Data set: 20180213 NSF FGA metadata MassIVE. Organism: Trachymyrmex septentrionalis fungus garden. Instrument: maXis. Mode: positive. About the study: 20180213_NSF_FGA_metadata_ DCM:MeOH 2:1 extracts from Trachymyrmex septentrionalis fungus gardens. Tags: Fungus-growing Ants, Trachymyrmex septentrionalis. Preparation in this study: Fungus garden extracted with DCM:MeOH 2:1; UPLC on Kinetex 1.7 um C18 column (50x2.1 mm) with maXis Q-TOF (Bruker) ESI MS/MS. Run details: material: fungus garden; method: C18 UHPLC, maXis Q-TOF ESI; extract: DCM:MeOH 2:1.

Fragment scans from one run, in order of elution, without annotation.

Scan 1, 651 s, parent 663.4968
peak_mz, I(rel)
105.0705, 245
176.1529, 151
195.0946, 213
227.1227, 151
253.1381, 125
255.1212, 1000
365.2438, 141
435.2740, 160
551.3349, 129
581.4319, 151
622.0648, 155
661.3919, 141
661.4792, 217
663.4893, 665

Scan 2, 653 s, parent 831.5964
peak_mz, I(rel)
155.0133, 217
221.0781, 235
267.0963, 569
386.2805, 251
391.2192, 241
584.1702, 241
611.2653, 300
749.5582, 262
763.5789, 257
773.5958, 211
829.5789, 334
829.9369, 225
830.0543, 366
831.6039, 1000

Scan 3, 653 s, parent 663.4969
peak_mz, I(rel)
116.9719, 187
158.9965, 141
225.1093, 1000
226.1122, 137
228.1330, 130
254.1103, 161
255.1214, 155
256.1199, 123
549.9509, 141
645.4312, 119
661.4520, 123
661.5657, 205
661.6198, 131
663.4960, 737

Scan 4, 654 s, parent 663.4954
peak_mz, I(rel)
115.0329, 29
180.1815, 25
225.1111, 1000
226.1129, 65
227.1163, 28
253.1027, 38
395.1213, 22
423.3552, 20
437.2746, 29
619.4529, 27
651.4469, 26
660.5048, 30
661.5073, 40
663.4954, 444

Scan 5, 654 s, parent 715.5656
peak_mz, I(rel)
129.0771, 66
132.1015, 67
213.0196, 64
285.2242, 70
293.2096, 488
311.1463, 84
334.2242, 66
340.2427, 57
411.3655, 61
445.3535, 82
497.3631, 57
645.4748, 57
655.4247, 57
715.5663, 1000

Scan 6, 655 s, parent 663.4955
peak_mz, I(rel)
95.0880, 23
225.1103, 1000
226.1115, 94
227.1149, 40
253.1011, 22
661.5140, 20
663.4890, 492

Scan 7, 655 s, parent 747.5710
peak_mz, I(rel)
194.9954, 160
308.1915, 166
309.2014, 254
319.2255, 172
335.2261, 174
380.2242, 160
663.4955, 403
676.5964, 202
727.6302, 210
730.5611, 172
731.5707, 300
743.5173, 366
745.5441, 500
747.5640, 1000

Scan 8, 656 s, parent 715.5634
peak_mz, I(rel)
293.2095, 660
294.1731, 16
294.2166, 114
295.2135, 21
445.3466, 49
446.3471, 27
715.5636, 1000

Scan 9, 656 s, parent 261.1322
peak_mz, I(rel)
133.0832, 213
176.1344, 98
185.0431, 195
217.1717, 142
217.8950, 128
221.1523, 142
231.8481, 122
233.9003, 77
236.0349, 134
243.8799, 183
261.1296, 1000

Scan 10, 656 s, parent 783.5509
peak_mz, I(rel)
109.1064, 85
184.0680, 72
207.0172, 77
293.2143, 246
353.2107, 69
371.2408, 81
422.0584, 85
439.2012, 92
663.4761, 70
715.5645, 1000
716.5628, 608
717.5785, 224
719.5804, 105
763.0223, 75

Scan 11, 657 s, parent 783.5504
peak_mz, I(rel)
105.0697, 54
184.0786, 166
217.0460, 54
225.0938, 61
293.2059, 261
294.1984, 63
569.4575, 63
715.5691, 1000
716.5662, 696
717.5790, 152
718.5755, 56
739.4280, 55
758.2084, 52
780.5910, 61

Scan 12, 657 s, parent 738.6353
peak_mz, I(rel)
137.1339, 72
204.1842, 59
306.2779, 59
339.3109, 86
423.3607, 1000
424.3635, 362
425.3719, 74
712.5715, 62
717.5682, 95
719.6135, 62
735.4359, 63
735.5833, 226
736.5905, 186
736.6536, 59
